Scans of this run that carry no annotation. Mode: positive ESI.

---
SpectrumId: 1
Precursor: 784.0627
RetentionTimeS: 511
mz_array: [81.0308, 87.0440, 99.0809, 115.0761, 117.0904, 175.1336, 226.9513, 233.1713, 242.8845, 244.1643, 328.3203, 337.1137, 371.2445, 389.2425, 445.2667, 447.2892, 505.3393, 619.4049, 620.3978, 621.4216, 677.4504, 679.4734, 775.5675, 780.4897, 781.5006, 781.5698, 782.5546, 784.0626]
intensity_array: [25, 16, 18, 17, 26, 33, 16, 19, 16, 18, 18, 18, 21, 19, 16, 36, 38, 19, 16, 46, 21, 23, 22, 17, 20, 22, 24, 100]

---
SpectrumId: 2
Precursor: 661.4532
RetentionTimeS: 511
mz_array: [99.0799, 117.0899, 158.9542, 177.1664, 184.8927, 215.1465, 215.1619, 226.9480, 245.9966, 252.8810, 318.8685, 320.8589, 322.9619, 325.1628, 331.2464, 337.0978, 359.2185, 409.2965, 414.7816, 446.8356, 576.8428, 595.9833, 596.8572, 627.3986, 639.7191, 654.5462, 658.3837, 658.9649, 659.4807, 661.4528]
intensity_array: [1, 3, 2, 1, 3, 1, 2, 2, 1, 3, 1, 2, 1, 1, 1, 2, 1, 2, 3, 1, 1, 2, 2, 1, 1, 2, 3, 3, 5, 100]

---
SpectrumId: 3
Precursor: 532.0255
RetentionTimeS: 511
mz_array: [81.0098, 81.0322, 90.9709, 117.0887, 136.1122, 158.9629, 175.1246, 184.8852, 197.1813, 215.1436, 219.2142, 222.9080, 226.9505, 258.9109, 267.1819, 287.8291, 302.7115, 315.1896, 316.8664, 325.0265, 329.2394, 379.7422, 448.3079, 459.2771, 475.3869, 488.7691, 493.6989, 507.3412, 528.8085, 529.3599, 529.5321, 529.8142, 530.3504, 532.0213]
intensity_array: [6, 5, 7, 9, 4, 5, 8, 7, 4, 7, 5, 5, 25, 10, 6, 5, 5, 5, 6, 6, 5, 5, 6, 6, 5, 5, 9, 5, 4, 10, 5, 6, 21, 100]

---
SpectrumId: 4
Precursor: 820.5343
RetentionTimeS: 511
mz_array: [81.0337, 99.1192, 115.0749, 215.1274, 216.9248, 226.9550, 243.9487, 284.8080, 285.1422, 287.1469, 320.8655, 329.2438, 337.1017, 338.1177, 430.9168, 438.2832, 478.8428, 503.3784, 525.3524, 555.3879, 785.3117, 786.4327, 786.4756, 786.5421, 786.9293, 787.0390, 787.5441, 787.6801, 788.0499, 801.5177, 803.0703, 816.5565, 817.0230, 817.5554, 817.6027, 818.6031]
intensity_array: [5, 5, 7, 5, 9, 5, 6, 6, 5, 5, 8, 8, 7, 6, 5, 5, 8, 5, 8, 5, 5, 7, 10, 100, 6, 91, 54, 7, 7, 5, 8, 6, 9, 13, 8, 7]

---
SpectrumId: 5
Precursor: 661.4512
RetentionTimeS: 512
mz_array: [87.0394, 90.9769, 133.0829, 140.0789, 145.0962, 157.1214, 177.1208, 184.8905, 184.9459, 186.1266, 213.1050, 226.9473, 233.1765, 252.8691, 293.1991, 311.2961, 320.6958, 320.8589, 322.1985, 347.7922, 403.2526, 415.3188, 463.1747, 473.3072, 505.6662, 508.6682, 546.6857, 586.3893, 593.8053, 630.4189, 658.3704, 658.4565, 658.9706, 659.3775, 659.5036, 661.4532]
intensity_array: [5, 2, 3, 2, 3, 5, 3, 6, 2, 3, 3, 8, 2, 5, 3, 2, 4, 4, 4, 2, 3, 3, 3, 3, 3, 2, 3, 3, 2, 2, 3, 3, 4, 2, 5, 100]

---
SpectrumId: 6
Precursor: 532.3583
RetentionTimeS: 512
mz_array: [158.9456, 158.9614, 186.1267, 190.9058, 212.9751, 226.9490, 227.9545, 228.9279, 233.1749, 268.9592, 270.9890, 302.8272, 313.1996, 322.8615, 328.9266, 338.1191, 389.2572, 449.2387, 482.4947, 484.2448, 503.3049, 505.3309, 513.0015, 522.2260, 527.0467, 529.3080, 529.7550, 530.3505, 530.8423, 532.3615]
intensity_array: [3, 5, 9, 4, 3, 26, 3, 3, 5, 3, 4, 4, 4, 4, 3, 3, 6, 3, 5, 3, 4, 3, 3, 5, 4, 4, 4, 10, 5, 100]

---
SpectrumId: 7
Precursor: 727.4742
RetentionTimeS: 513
mz_array: [87.0453, 183.0600, 184.8881, 203.1271, 216.9187, 226.9535, 261.1659, 320.8650, 337.1046, 365.1431, 420.8826, 490.4102, 524.8277, 675.4797, 675.9342, 681.9658, 685.4277, 698.9541, 704.4765, 704.7058, 704.9766, 705.4715, 705.9741, 723.9750, 724.1808, 724.4354, 724.5116, 724.5616, 724.8187, 724.9952, 725.4229, 725.4987, 725.8262, 727.4738]
intensity_array: [6, 1, 2, 1, 1, 1, 1, 1, 1, 1, 1, 1, 1, 1, 1, 1, 1, 1, 1, 1, 2, 1, 1, 1, 1, 1, 1, 1, 1, 11, 1, 10, 1, 100]

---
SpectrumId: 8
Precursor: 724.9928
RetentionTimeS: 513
mz_array: [81.0319, 87.0447, 139.0822, 158.9611, 175.1306, 184.8878, 186.8889, 203.1327, 226.9489, 229.1443, 267.1697, 337.0955, 365.1207, 371.1961, 420.8751, 452.0521, 473.8010, 487.3375, 507.5733, 632.3998, 647.6294, 659.4233, 675.6403, 686.9738, 704.4827, 704.9790, 705.4557, 705.9811, 706.2520, 718.6957, 719.7812, 721.5030, 721.8828, 722.5201, 723.1495, 724.9957]
intensity_array: [15, 68, 11, 11, 11, 28, 12, 24, 31, 18, 10, 13, 15, 10, 10, 10, 14, 19, 15, 12, 13, 10, 11, 10, 44, 10, 15, 11, 10, 10, 10, 33, 10, 30, 10, 100]

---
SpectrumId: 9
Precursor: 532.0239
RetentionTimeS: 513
mz_array: [128.9536, 132.9913, 158.9634, 190.0137, 200.9503, 226.9521, 240.1691, 249.1435, 287.1764, 302.1837, 313.7097, 346.7793, 380.2503, 390.2508, 394.8948, 409.2751, 412.7214, 420.7764, 446.9799, 448.2916, 475.0200, 484.6873, 505.3448, 511.4078, 529.3850, 529.4175, 530.3448, 532.0283]
intensity_array: [3, 6, 6, 5, 7, 28, 4, 3, 5, 3, 7, 2, 3, 3, 3, 4, 3, 3, 2, 3, 3, 4, 4, 3, 3, 3, 4, 100]

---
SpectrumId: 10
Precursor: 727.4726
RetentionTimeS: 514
mz_array: [87.0431, 90.9764, 101.0957, 158.9626, 184.8847, 200.1179, 203.1230, 216.9228, 226.9466, 229.1465, 252.8740, 255.1537, 258.1640, 261.1692, 337.1094, 388.8560, 456.8431, 592.8104, 649.4109, 676.4537, 685.4316, 704.4725, 704.9691, 705.4667, 705.9755, 706.5014, 723.2080, 724.0204, 724.9968, 725.4958, 725.7209, 727.4755]
intensity_array: [5, 1, 1, 1, 1, 2, 2, 1, 1, 1, 1, 1, 1, 1, 1, 1, 1, 1, 1, 2, 1, 5, 2, 1, 2, 1, 1, 1, 12, 13, 1, 100]

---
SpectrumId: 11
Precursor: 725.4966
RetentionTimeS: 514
mz_array: [80.9493, 87.0445, 90.9775, 117.0885, 145.0851, 200.1302, 216.9238, 218.9188, 226.9503, 287.1777, 296.1966, 299.1533, 337.1037, 338.1187, 515.3093, 683.9553, 686.4367, 704.4709, 704.9700, 705.4524, 705.9924, 706.9945, 714.6082, 721.0564, 721.1709, 722.4672, 722.5114, 722.6328, 723.4886, 723.5730, 723.9575, 725.4940]
intensity_array: [8, 30, 7, 10, 12, 8, 8, 6, 13, 6, 6, 7, 13, 6, 6, 8, 6, 33, 15, 20, 9, 7, 8, 6, 6, 11, 10, 10, 9, 9, 11, 100]

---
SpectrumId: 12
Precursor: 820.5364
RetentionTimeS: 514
mz_array: [82.0452, 157.1027, 158.9640, 216.9210, 226.9510, 243.9383, 252.8757, 313.1927, 337.1097, 378.8177, 468.2863, 545.3658, 602.8694, 612.9290, 702.8547, 756.2099, 757.8701, 785.5380, 786.0267, 786.5367, 787.0424, 787.5464, 787.6244, 787.9310, 788.0424, 788.5138, 788.5495, 795.1276, 805.6491, 816.5118, 817.0217, 817.5905, 818.5693]
intensity_array: [3, 3, 5, 4, 13, 3, 3, 3, 5, 6, 3, 4, 3, 3, 3, 3, 3, 14, 9, 100, 88, 43, 4, 3, 21, 3, 6, 3, 3, 3, 5, 4, 4]

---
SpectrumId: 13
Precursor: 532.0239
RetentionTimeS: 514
mz_array: [90.0380, 99.0802, 141.0698, 158.9649, 215.1453, 226.9260, 226.9531, 233.0616, 301.8690, 304.9708, 336.9313, 343.7776, 362.9440, 389.2550, 392.9377, 397.2337, 420.1808, 462.4226, 463.6567, 469.3634, 472.3275, 487.9189, 488.8403, 492.7515, 495.3410, 529.3234, 529.8798, 530.3387, 530.4541, 532.0207]
intensity_array: [3, 4, 4, 6, 3, 4, 17, 3, 4, 4, 4, 3, 4, 3, 3, 6, 3, 5, 3, 3, 3, 3, 3, 4, 3, 4, 4, 3, 3, 100]

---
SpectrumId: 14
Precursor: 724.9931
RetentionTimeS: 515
mz_array: [87.0442, 145.0870, 200.1223, 226.9496, 252.8773, 284.7144, 337.1060, 399.2460, 417.2443, 456.8763, 533.3117, 591.3576, 633.8527, 660.8101, 675.9537, 686.4368, 704.4706, 704.9671, 705.4606, 705.8066, 705.9678, 706.4849, 713.9999, 721.5264, 722.5078, 724.9924]
intensity_array: [100, 14, 29, 19, 18, 20, 23, 20, 17, 14, 26, 16, 15, 14, 20, 16, 52, 32, 18, 17, 15, 18, 18, 21, 21, 92]

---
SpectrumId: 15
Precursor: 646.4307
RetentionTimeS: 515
mz_array: [99.0803, 104.9952, 128.9538, 157.1207, 158.9639, 184.8886, 194.1244, 206.1512, 226.8787, 235.1686, 243.9408, 264.1819, 269.1706, 337.1064, 337.1684, 338.1156, 339.1193, 346.7876, 347.7874, 365.1308, 374.9252, 408.9663, 460.8489, 466.3499, 611.8858, 628.8068, 642.4946, 643.4750, 643.5115, 643.9376, 644.4563, 646.4282]
intensity_array: [3, 4, 5, 3, 8, 3, 4, 5, 3, 5, 3, 7, 5, 41, 4, 4, 3, 3, 5, 8, 4, 6, 3, 4, 3, 3, 3, 5, 5, 9, 11, 100]

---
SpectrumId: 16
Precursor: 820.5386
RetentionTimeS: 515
mz_array: [150.1126, 153.0599, 175.1363, 186.1201, 196.0761, 216.9142, 284.8123, 305.8780, 380.7594, 389.2594, 419.2216, 447.2922, 703.7366, 716.7076, 778.0428, 785.5379, 786.0349, 786.4144, 786.5405, 787.0420, 787.5458, 788.0432, 788.5241, 796.5451, 815.7750, 816.0449, 816.5399, 816.5718, 817.0092, 817.0865, 817.5806]
intensity_array: [4, 4, 4, 4, 4, 4, 6, 4, 5, 4, 4, 5, 4, 4, 5, 16, 15, 4, 100, 85, 44, 21, 5, 6, 5, 6, 7, 8, 4, 5, 7]

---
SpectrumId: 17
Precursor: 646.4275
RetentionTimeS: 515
mz_array: [99.0813, 135.0898, 157.1238, 158.9645, 195.1001, 206.1373, 215.1675, 216.9250, 226.9476, 243.8453, 258.1561, 264.1914, 337.1055, 370.7942, 371.2602, 413.2531, 414.7822, 420.1282, 426.8071, 427.1640, 461.6764, 510.0279, 623.4229, 625.3985, 627.8263, 642.9343, 643.3832, 643.4354, 643.7375, 643.9518, 644.4527, 646.4306]
intensity_array: [5, 2, 2, 4, 2, 2, 2, 2, 2, 2, 2, 2, 42, 2, 2, 2, 2, 2, 2, 2, 2, 2, 3, 2, 2, 3, 3, 2, 2, 12, 6, 100]

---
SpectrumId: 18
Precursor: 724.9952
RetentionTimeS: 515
mz_array: [87.0423, 99.0815, 184.8913, 200.1197, 216.9218, 226.9467, 256.0064, 268.9698, 287.1881, 337.1032, 352.8044, 399.2367, 417.2441, 632.0909, 648.4200, 681.4841, 682.4673, 685.4482, 687.4386, 704.4720, 704.9432, 704.9707, 705.4706, 721.3849, 721.5146, 721.9741, 722.5225, 724.9929]
intensity_array: [41, 10, 23, 14, 12, 29, 11, 11, 11, 17, 15, 25, 18, 13, 11, 29, 11, 14, 12, 45, 22, 20, 13, 10, 20, 16, 17, 100]

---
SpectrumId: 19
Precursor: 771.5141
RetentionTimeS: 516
mz_array: [81.0332, 87.0424, 90.9770, 99.0793, 115.0746, 117.0907, 157.1217, 158.9653, 176.1293, 186.1245, 215.1425, 224.1744, 226.9506, 233.1752, 244.1317, 244.1663, 273.1880, 291.2133, 302.2113, 360.2441, 362.9303, 389.2523, 389.2935, 430.9189, 445.2812, 447.2980, 448.3015, 563.3726, 621.4177, 679.4586, 680.4731, 735.4966, 748.5181, 769.0408, 769.5031, 771.5116]
intensity_array: [12, 9, 9, 10, 17, 22, 11, 11, 9, 18, 15, 10, 39, 11, 8, 27, 23, 11, 9, 11, 14, 22, 8, 9, 11, 18, 8, 17, 26, 13, 13, 12, 11, 9, 12, 100]

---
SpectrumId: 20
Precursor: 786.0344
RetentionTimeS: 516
mz_array: [99.0805, 115.0762, 117.0895, 175.1326, 233.1740, 273.1834, 302.2051, 313.1952, 331.2266, 337.0951, 360.2447, 365.1385, 447.3034, 503.3239, 505.3331, 561.3503, 563.3832, 564.3791, 619.4061, 680.4695, 717.4988, 775.5440, 776.0530, 776.5526, 779.6838, 782.4587, 782.9952, 783.0536, 783.1778, 783.4845, 783.5574, 784.0675, 786.0347]
intensity_array: [3, 3, 5, 5, 3, 3, 3, 3, 2, 3, 3, 6, 3, 2, 3, 2, 2, 3, 2, 3, 2, 3, 6, 2, 2, 3, 2, 6, 3, 2, 6, 20, 100]

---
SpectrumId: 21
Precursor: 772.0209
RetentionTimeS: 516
mz_array: [87.0457, 99.0785, 115.0751, 117.0904, 156.0945, 157.1228, 175.1294, 184.8875, 185.1165, 186.1264, 215.1475, 226.9486, 244.1638, 272.1885, 273.1865, 301.1985, 313.2015, 331.2237, 362.9207, 387.2405, 388.2477, 389.2483, 430.9393, 447.2815, 505.3420, 563.3695, 621.4263, 677.4317, 679.4581, 679.4818, 737.5157, 748.5129, 749.5218, 769.5358, 770.0389, 772.0162]
intensity_array: [13, 6, 9, 13, 6, 10, 7, 12, 6, 12, 15, 25, 10, 14, 7, 7, 6, 13, 6, 7, 6, 6, 6, 9, 8, 9, 7, 8, 6, 8, 7, 7, 7, 8, 10, 100]

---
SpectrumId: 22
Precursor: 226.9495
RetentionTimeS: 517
mz_array: [87.0468, 90.8894, 90.9761, 91.9782, 158.9618, 161.0166, 161.9693, 183.0782, 184.2025, 226.9503]
intensity_array: [5, 3, 100, 4, 18, 4, 4, 4, 8, 4]

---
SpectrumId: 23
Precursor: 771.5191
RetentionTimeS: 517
mz_array: [87.0426, 115.0749, 117.0888, 157.1224, 158.9643, 184.8888, 186.1219, 187.2390, 214.1378, 215.1454, 226.9502, 233.1717, 243.1538, 244.1677, 273.1844, 302.2090, 302.7147, 331.2228, 360.2498, 362.9330, 447.2848, 498.9025, 503.3123, 505.3164, 563.3751, 621.4133, 679.4603, 719.5032, 748.5068, 749.0302, 749.5270, 768.0428, 768.5154, 769.0470, 769.5315, 771.5177]
intensity_array: [3, 3, 4, 6, 5, 4, 5, 3, 6, 4, 11, 2, 4, 4, 3, 4, 2, 2, 2, 3, 2, 5, 2, 2, 4, 4, 2, 2, 4, 4, 2, 2, 2, 3, 5, 100]

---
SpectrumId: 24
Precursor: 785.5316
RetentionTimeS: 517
mz_array: [81.0313, 157.1221, 158.9645, 184.8825, 212.1372, 243.1479, 310.8183, 337.1067, 365.1394, 387.2370, 389.2635, 418.2831, 447.2918, 505.3302, 505.3573, 534.8733, 561.3623, 563.3826, 621.4087, 622.4100, 679.4480, 680.4670, 720.4918, 737.5019, 772.1060, 782.4590, 782.5275, 782.6909, 783.0439, 783.5623, 785.5333]
intensity_array: [3, 2, 2, 2, 2, 2, 2, 3, 9, 3, 3, 3, 5, 2, 2, 2, 2, 4, 2, 2, 3, 2, 2, 2, 2, 3, 3, 2, 3, 5, 100]

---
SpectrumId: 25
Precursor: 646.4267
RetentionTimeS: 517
mz_array: [99.0783, 157.1254, 184.8868, 206.9723, 275.1652, 293.7147, 301.1423, 312.9806, 323.9411, 333.0107, 337.1070, 354.2444, 374.1255, 378.7870, 399.2482, 444.9796, 457.2686, 478.9177, 555.5070, 565.8824, 588.3734, 589.3937, 599.1057, 603.3997, 611.9763, 628.7371, 630.7797, 632.9301, 642.9720, 643.4818, 643.9507, 644.4457, 646.4277]
intensity_array: [5, 2, 2, 2, 2, 3, 2, 2, 2, 3, 22, 2, 2, 2, 2, 2, 3, 2, 2, 2, 2, 2, 2, 3, 2, 2, 2, 3, 3, 4, 7, 3, 100]

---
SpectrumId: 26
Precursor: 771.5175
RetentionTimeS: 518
mz_array: [115.0745, 116.0792, 117.0910, 158.9622, 175.1326, 214.1364, 215.1419, 226.9541, 233.1803, 244.1655, 272.1498, 273.1867, 311.1774, 320.8654, 331.2321, 358.2831, 362.9246, 430.9114, 447.2885, 498.8990, 505.3288, 563.3773, 566.8822, 719.4932, 727.5023, 737.5093, 748.4307, 748.5176, 749.0196, 749.5200, 759.7358, 768.0095, 768.5291, 769.0370, 769.5400, 771.5180]
intensity_array: [2, 1, 1, 1, 2, 1, 2, 6, 2, 2, 2, 2, 1, 2, 2, 1, 2, 2, 3, 2, 2, 2, 2, 3, 2, 2, 1, 5, 3, 3, 2, 1, 2, 5, 8, 100]

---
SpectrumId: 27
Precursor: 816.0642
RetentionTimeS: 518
mz_array: [107.9694, 117.0907, 175.1334, 185.8947, 200.9567, 215.1436, 216.9220, 226.9559, 233.1800, 313.1706, 322.2091, 363.9112, 388.8415, 409.2695, 438.3000, 447.2959, 467.3196, 496.3306, 583.8969, 719.9870, 727.9824, 743.0199, 785.5309, 786.0405, 786.5463, 787.0321, 787.2413, 787.5256, 788.0509, 796.5771, 812.0610, 813.0839, 813.5969, 814.0943, 814.5411, 816.0607]
intensity_array: [2, 6, 5, 2, 3, 2, 3, 5, 3, 3, 2, 2, 4, 3, 3, 3, 5, 2, 2, 2, 5, 3, 11, 7, 6, 5, 2, 2, 2, 2, 2, 4, 6, 2, 12, 100]

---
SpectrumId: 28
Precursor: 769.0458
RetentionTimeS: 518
mz_array: [90.9770, 158.9633, 184.8887, 219.1232, 226.1013, 226.9535, 229.1413, 235.1561, 337.1072, 362.9313, 408.2610, 430.9156, 498.9013, 563.3743, 566.8940, 634.8988, 661.4483, 679.4728, 691.9694, 719.4981, 727.4767, 737.5068, 741.4977, 744.8270, 748.5197, 749.0185, 749.5215, 750.0139, 753.2679, 763.2511, 764.7172, 765.4754, 765.5237, 766.1572, 766.5019, 769.0449]
intensity_array: [30, 50, 16, 26, 20, 100, 17, 28, 16, 18, 18, 31, 21, 18, 25, 16, 23, 32, 17, 40, 16, 18, 17, 32, 67, 66, 37, 16, 21, 17, 20, 22, 73, 16, 18, 50]

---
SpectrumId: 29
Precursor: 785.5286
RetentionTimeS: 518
mz_array: [81.0351, 87.0464, 120.9734, 140.0677, 158.9633, 175.1318, 184.8883, 226.9517, 273.1895, 329.1897, 365.1395, 366.1295, 367.1711, 367.2176, 368.1417, 389.2526, 398.2213, 505.3343, 563.3757, 570.5283, 616.1968, 619.4709, 621.4258, 654.4017, 668.0161, 750.5725, 776.5599, 777.9590, 781.5793, 782.4962, 782.5422, 783.5595, 785.5337]
intensity_array: [3, 3, 3, 4, 3, 6, 5, 8, 4, 3, 11, 3, 3, 3, 4, 3, 4, 4, 3, 3, 3, 3, 3, 3, 3, 3, 3, 3, 3, 5, 5, 6, 100]

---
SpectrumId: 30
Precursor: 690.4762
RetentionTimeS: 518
mz_array: [137.0753, 175.1301, 190.8999, 200.1222, 203.1252, 206.1423, 216.1638, 226.9494, 264.2633, 269.9973, 284.8238, 293.9293, 342.6620, 347.1756, 348.8218, 352.7857, 385.0354, 405.2368, 420.8876, 447.3110, 488.8065, 488.8603, 611.0578, 619.7060, 630.5385, 666.0808, 671.4935, 680.6525, 686.7614, 687.0843, 687.1393, 687.9509, 687.9967, 688.4351, 688.5363, 690.4734]
intensity_array: [5, 8, 4, 12, 4, 4, 3, 10, 3, 4, 4, 4, 5, 5, 4, 4, 4, 5, 5, 4, 4, 5, 5, 4, 4, 4, 4, 4, 4, 4, 6, 6, 6, 7, 4, 100]

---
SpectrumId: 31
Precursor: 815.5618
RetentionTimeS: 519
mz_array: [117.0876, 150.1274, 184.8856, 186.1073, 215.1465, 226.9504, 273.1896, 337.0996, 363.9151, 389.2514, 399.2699, 470.3268, 496.8211, 505.3347, 563.3793, 603.4048, 612.4168, 680.4537, 727.4796, 729.5287, 785.5375, 786.0464, 786.5361, 787.0377, 798.5837, 804.5026, 808.1591, 811.5658, 813.0384, 813.0889, 813.5090, 813.5872, 813.8634, 815.5642]
intensity_array: [3, 2, 2, 2, 2, 5, 1, 1, 1, 2, 1, 1, 1, 2, 1, 1, 2, 1, 1, 1, 1, 1, 2, 2, 1, 1, 1, 1, 2, 6, 1, 9, 1, 100]

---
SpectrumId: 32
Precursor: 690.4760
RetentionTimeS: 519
mz_array: [90.9754, 203.1763, 206.9058, 216.9214, 226.9485, 235.1587, 244.1703, 264.1870, 288.2354, 302.8280, 314.8113, 335.2581, 337.1157, 341.1927, 352.7936, 413.3698, 420.8759, 430.9070, 450.2582, 452.8325, 458.8440, 465.5122, 477.9628, 491.4368, 501.0568, 526.3563, 573.5695, 621.4230, 641.5009, 656.4261, 661.4460, 680.5121, 687.7950, 688.5078, 690.4728]
intensity_array: [4, 5, 4, 5, 19, 6, 4, 4, 6, 7, 4, 3, 4, 3, 6, 4, 5, 6, 4, 4, 4, 4, 3, 3, 4, 5, 6, 3, 3, 3, 5, 4, 4, 10, 100]

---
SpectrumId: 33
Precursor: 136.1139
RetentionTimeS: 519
mz_array: [120.0812, 121.0891, 134.1008, 136.1115]
intensity_array: [1, 4, 1, 100]

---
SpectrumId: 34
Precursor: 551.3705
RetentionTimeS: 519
mz_array: [81.0283, 115.9616, 133.0861, 175.1300, 184.8873, 200.9477, 215.0337, 215.1362, 218.9111, 224.0519, 225.9030, 230.9881, 233.9117, 243.1548, 255.2388, 284.8124, 298.3465, 314.0102, 338.1113, 345.2250, 371.1649, 414.7568, 415.0952, 468.9681, 487.3275, 524.8276, 530.3461, 549.6292, 551.3721]
intensity_array: [5, 9, 6, 5, 14, 5, 5, 5, 4, 7, 5, 6, 6, 4, 4, 6, 13, 5, 5, 5, 8, 5, 5, 6, 4, 7, 5, 5, 100]

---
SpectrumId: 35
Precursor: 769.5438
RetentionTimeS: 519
mz_array: [87.0445, 90.9753, 134.1019, 157.1281, 200.1315, 214.1374, 226.9533, 255.1694, 287.1813, 311.1821, 362.9391, 429.2853, 430.9089, 447.2857, 487.3260, 498.8997, 505.3212, 563.3832, 591.3810, 655.8762, 679.4518, 698.4511, 719.4835, 745.1724, 748.5144, 748.5594, 748.9312, 749.0104, 749.0361, 749.5125, 749.5974, 750.0318, 765.5020, 766.5604, 767.4868, 769.5336]
intensity_array: [42, 19, 15, 17, 19, 22, 100, 16, 17, 19, 46, 17, 33, 14, 18, 46, 23, 20, 17, 15, 23, 26, 21, 23, 28, 18, 19, 48, 55, 23, 17, 16, 25, 19, 21, 69]

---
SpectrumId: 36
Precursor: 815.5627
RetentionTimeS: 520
mz_array: [101.0954, 117.0909, 175.1326, 226.9523, 233.1788, 244.1637, 273.1876, 302.2103, 336.2253, 360.2543, 362.9276, 389.2461, 429.2885, 438.2838, 505.3328, 525.3628, 563.3697, 583.8988, 677.4473, 679.4641, 711.2270, 728.5009, 787.0311, 793.5305, 805.5839, 805.7946, 811.5379, 812.5343, 813.0861, 813.5868, 815.5630]
intensity_array: [1, 2, 1, 2, 1, 1, 1, 2, 1, 1, 1, 1, 1, 1, 1, 1, 1, 1, 1, 1, 1, 1, 1, 1, 1, 1, 1, 1, 5, 8, 100]

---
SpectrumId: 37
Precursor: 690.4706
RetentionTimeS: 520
mz_array: [87.0437, 101.0952, 139.0340, 157.1214, 158.9646, 203.1235, 206.1439, 226.9510, 251.1959, 267.1131, 277.1447, 320.8615, 352.7889, 365.1389, 378.8251, 383.3748, 396.2450, 558.5367, 590.8740, 600.6763, 643.4541, 646.9833, 669.4483, 669.9497, 687.1519, 687.7942, 687.9899, 688.5171, 688.6055, 690.4730]
intensity_array: [3, 2, 2, 3, 3, 2, 2, 7, 2, 2, 2, 2, 2, 2, 3, 2, 2, 2, 2, 2, 2, 2, 2, 3, 3, 2, 3, 4, 3, 100]

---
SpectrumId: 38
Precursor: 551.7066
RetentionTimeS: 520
mz_array: [91.9831, 117.0916, 133.0847, 139.0747, 216.9200, 224.8812, 226.9509, 265.1445, 271.1446, 295.2662, 296.3316, 298.3438, 305.1711, 305.8830, 337.0992, 352.8998, 366.0255, 384.7446, 408.7649, 460.1339, 465.3034, 509.3010, 515.0391, 530.3521, 530.8500, 545.9968, 551.7061]
intensity_array: [3, 3, 5, 4, 4, 4, 9, 3, 5, 4, 4, 11, 3, 4, 4, 4, 4, 4, 5, 5, 3, 3, 3, 3, 4, 6, 100]

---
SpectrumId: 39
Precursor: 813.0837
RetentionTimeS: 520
mz_array: [81.0352, 83.0815, 117.0906, 184.8931, 185.1196, 226.9509, 267.1674, 302.2184, 331.2158, 430.1743, 447.2915, 467.3121, 472.9115, 505.3333, 506.7682, 545.3669, 561.3651, 563.3754, 585.4440, 621.4195, 622.4139, 679.4683, 680.4987, 769.0369, 792.0362, 795.5325, 803.8805, 813.0791]
intensity_array: [49, 35, 68, 36, 31, 71, 39, 30, 49, 29, 36, 32, 37, 69, 29, 38, 51, 67, 34, 68, 39, 54, 33, 32, 35, 50, 40, 100]

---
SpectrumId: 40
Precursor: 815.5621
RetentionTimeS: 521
mz_array: [101.0951, 117.0919, 175.1362, 186.1245, 226.9494, 244.1669, 252.8803, 273.1846, 389.2504, 505.3410, 534.3790, 621.4193, 679.4599, 737.5055, 756.9950, 786.5432, 795.5542, 796.5342, 813.0835, 813.5921, 815.5618]
intensity_array: [1, 1, 1, 1, 1, 1, 1, 1, 1, 1, 1, 1, 1, 1, 1, 1, 1, 1, 5, 6, 100]

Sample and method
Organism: Homo sapiens
Acquired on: maXis
Study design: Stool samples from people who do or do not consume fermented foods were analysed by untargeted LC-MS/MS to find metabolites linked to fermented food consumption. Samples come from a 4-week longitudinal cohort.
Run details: material: feces
Data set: Danone fermentation study
Tags: fecal, fermentation, fermented foods
